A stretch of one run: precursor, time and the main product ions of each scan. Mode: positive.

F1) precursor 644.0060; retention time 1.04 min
│ m/z (Th) │ I(rel) │
│ 125.988 │ 70 │
│ 252.988 │ 57 │
│ 258.085 │ 76 │
│ 280.979 │ 91 │
│ 286.135 │ 51 │
│ 296.172 │ 70 │
│ 311.940 │ 80 │
│ 325.975 │ 61 │
│ 352.955 │ 100 │
│ 393.982 │ 72 │
│ 422.785 │ 87 │
│ 455.872 │ 43 │
│ 462.209 │ 91 │
│ 471.651 │ 73 │
│ 507.824 │ 54 │
│ 518.156 │ 37 │
│ 528.107 │ 44 │
│ 567.144 │ 68 │
│ 581.302 │ 74 │
│ 601.121 │ 37 │
│ 602.032 │ 63 │
│ 603.038 │ 56 │

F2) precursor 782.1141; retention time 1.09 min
│ m/z (Th) │ I(rel) │
│ 143.073 │ 15 │
│ 144.081 │ 100 │
│ 145.062 │ 14 │
│ 145.091 │ 24 │
│ 161.113 │ 34 │
│ 162.113 │ 13 │
│ 341.874 │ 6 │
│ 404.982 │ 7 │
│ 407.126 │ 11 │
│ 540.049 │ 11 │
│ 549.175 │ 7 │
│ 564.896 │ 8 │
│ 582.061 │ 6 │
│ 583.253 │ 15 │
│ 622.035 │ 23 │
│ 622.179 │ 9 │
│ 623.001 │ 5 │
│ 624.013 │ 7 │
│ 644.009 │ 7 │
│ 650.009 │ 11 │
│ 713.974 │ 5 │
│ 738.970 │ 6 │

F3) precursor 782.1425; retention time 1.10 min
│ m/z (Th) │ I(rel) │
│ 143.077 │ 17 │
│ 144.080 │ 100 │
│ 145.084 │ 13 │
│ 146.093 │ 9 │
│ 399.154 │ 6 │
│ 426.384 │ 7 │
│ 427.399 │ 8 │
│ 566.753 │ 4 │
│ 566.948 │ 4 │
│ 581.988 │ 8 │
│ 602.022 │ 7 │
│ 605.971 │ 5 │
│ 611.992 │ 5 │
│ 621.965 │ 5 │
│ 622.042 │ 23 │
│ 622.093 │ 15 │
│ 623.042 │ 6 │
│ 624.053 │ 6 │
│ 633.677 │ 6 │
│ 669.001 │ 5 │
│ 713.964 │ 6 │
│ 766.063 │ 5 │

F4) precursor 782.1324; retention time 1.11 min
│ m/z (Th) │ I(rel) │
│ 143.069 │ 3 │
│ 144.083 │ 100 │
│ 145.098 │ 3 │
│ 146.021 │ 3 │
│ 161.116 │ 10 │
│ 162.111 │ 4 │
│ 186.007 │ 6 │
│ 322.959 │ 3 │
│ 446.812 │ 3 │
│ 454.042 │ 3 │
│ 493.967 │ 2 │
│ 529.781 │ 3 │
│ 547.930 │ 3 │
│ 571.976 │ 5 │
│ 578.705 │ 2 │
│ 622.039 │ 23 │
│ 675.928 │ 3 │
│ 677.937 │ 3 │
│ 678.085 │ 4 │
│ 688.658 │ 3 │
│ 735.034 │ 3 │
│ 759.024 │ 5 │

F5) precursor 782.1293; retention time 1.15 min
│ m/z (Th) │ I(rel) │
│ 143.076 │ 4 │
│ 144.080 │ 100 │
│ 144.105 │ 4 │
│ 145.080 │ 13 │
│ 324.003 │ 4 │
│ 329.234 │ 5 │
│ 347.093 │ 4 │
│ 358.812 │ 5 │
│ 421.837 │ 5 │
│ 424.973 │ 6 │
│ 455.968 │ 6 │
│ 478.041 │ 5 │
│ 503.852 │ 6 │
│ 564.696 │ 4 │
│ 622.040 │ 30 │
│ 646.044 │ 6 │
│ 671.955 │ 3 │
│ 678.943 │ 3 │
│ 695.974 │ 4 │
│ 696.008 │ 3 │
│ 739.682 │ 4 │
│ 750.857 │ 4 │

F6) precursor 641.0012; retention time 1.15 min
│ m/z (Th) │ I(rel) │
│ 195.092 │ 64 │
│ 230.105 │ 63 │
│ 326.982 │ 69 │
│ 339.219 │ 50 │
│ 430.461 │ 38 │
│ 480.337 │ 48 │
│ 489.954 │ 51 │
│ 509.203 │ 45 │
│ 542.932 │ 34 │
│ 558.006 │ 42 │
│ 563.026 │ 53 │
│ 581.992 │ 47 │
│ 602.024 │ 100 │
│ 622.043 │ 97 │
│ 637.977 │ 39 │

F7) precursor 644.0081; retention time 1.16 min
│ m/z (Th) │ I(rel) │
│ 238.939 │ 10 │
│ 415.949 │ 12 │
│ 416.903 │ 8 │
│ 428.785 │ 6 │
│ 453.191 │ 22 │
│ 455.997 │ 8 │
│ 461.876 │ 6 │
│ 476.755 │ 10 │
│ 484.939 │ 18 │
│ 509.194 │ 12 │
│ 528.080 │ 8 │
│ 553.223 │ 14 │
│ 578.214 │ 8 │
│ 602.025 │ 19 │
│ 604.046 │ 12 │
│ 644.009 │ 100 │

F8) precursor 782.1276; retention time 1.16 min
│ m/z (Th) │ I(rel) │
│ 143.965 │ 9 │
│ 144.078 │ 100 │
│ 161.104 │ 35 │
│ 218.952 │ 6 │
│ 318.147 │ 7 │
│ 339.861 │ 7 │
│ 348.141 │ 8 │
│ 394.933 │ 9 │
│ 446.133 │ 7 │
│ 513.478 │ 11 │
│ 540.013 │ 8 │
│ 605.339 │ 7 │
│ 622.022 │ 34 │
│ 623.044 │ 6 │
│ 624.716 │ 6 │
│ 643.981 │ 7 │
│ 686.118 │ 7 │
│ 691.095 │ 8 │
│ 697.969 │ 5 │
│ 702.672 │ 6 │
│ 748.026 │ 6 │
│ 778.791 │ 6 │

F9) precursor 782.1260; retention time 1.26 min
│ m/z (Th) │ I(rel) │
│ 144.080 │ 100 │
│ 145.082 │ 10 │
│ 146.064 │ 3 │
│ 157.070 │ 3 │
│ 161.107 │ 20 │
│ 162.106 │ 7 │
│ 294.995 │ 3 │
│ 394.970 │ 3 │
│ 437.889 │ 3 │
│ 484.944 │ 4 │
│ 516.986 │ 2 │
│ 540.024 │ 2 │
│ 541.001 │ 2 │
│ 601.786 │ 4 │
│ 603.724 │ 2 │
│ 621.967 │ 6 │
│ 622.025 │ 26 │
│ 622.155 │ 2 │
│ 658.888 │ 2 │
│ 678.872 │ 3 │
│ 735.994 │ 5 │
│ 741.752 │ 4 │

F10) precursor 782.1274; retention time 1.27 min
│ m/z (Th) │ I(rel) │
│ 143.066 │ 4 │
│ 144.080 │ 100 │
│ 145.064 │ 3 │
│ 145.089 │ 8 │
│ 146.098 │ 5 │
│ 161.108 │ 11 │
│ 162.107 │ 3 │
│ 376.000 │ 3 │
│ 381.104 │ 3 │
│ 447.072 │ 3 │
│ 539.961 │ 3 │
│ 540.042 │ 4 │
│ 545.839 │ 3 │
│ 602.765 │ 3 │
│ 621.949 │ 4 │
│ 622.029 │ 20 │
│ 622.127 │ 6 │
│ 623.075 │ 3 │
│ 623.131 │ 3 │
│ 623.339 │ 3 │
│ 624.049 │ 3 │
│ 740.668 │ 3 │

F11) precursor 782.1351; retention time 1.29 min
│ m/z (Th) │ I(rel) │
│ 124.080 │ 3 │
│ 143.075 │ 3 │
│ 144.078 │ 100 │
│ 144.123 │ 3 │
│ 145.085 │ 4 │
│ 145.109 │ 3 │
│ 146.088 │ 2 │
│ 161.105 │ 10 │
│ 162.100 │ 3 │
│ 163.111 │ 3 │
│ 181.057 │ 2 │
│ 540.001 │ 3 │
│ 581.997 │ 2 │
│ 599.006 │ 2 │
│ 621.948 │ 5 │
│ 622.019 │ 21 │
│ 622.137 │ 3 │
│ 646.093 │ 2 │
│ 693.902 │ 3 │
│ 705.961 │ 3 │

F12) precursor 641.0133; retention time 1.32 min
│ m/z (Th) │ I(rel) │
│ 229.921 │ 50 │
│ 290.975 │ 62 │
│ 330.940 │ 48 │
│ 334.821 │ 44 │
│ 369.952 │ 49 │
│ 383.230 │ 46 │
│ 383.256 │ 35 │
│ 421.103 │ 69 │
│ 460.882 │ 58 │
│ 469.680 │ 90 │
│ 482.918 │ 44 │
│ 537.982 │ 58 │
│ 543.207 │ 61 │
│ 562.009 │ 53 │
│ 601.955 │ 62 │
│ 602.036 │ 100 │
│ 603.990 │ 48 │
│ 617.975 │ 49 │
│ 622.533 │ 69 │
│ 637.960 │ 69 │

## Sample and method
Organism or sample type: Oculina patagonica
MS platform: maXis
Sample: method: C18 reversed phase, ESI positive, maXis Q-TOF; material: coral tissue; setting: 28 °C; treatment: coral with the two vibrios in the same membrane
Data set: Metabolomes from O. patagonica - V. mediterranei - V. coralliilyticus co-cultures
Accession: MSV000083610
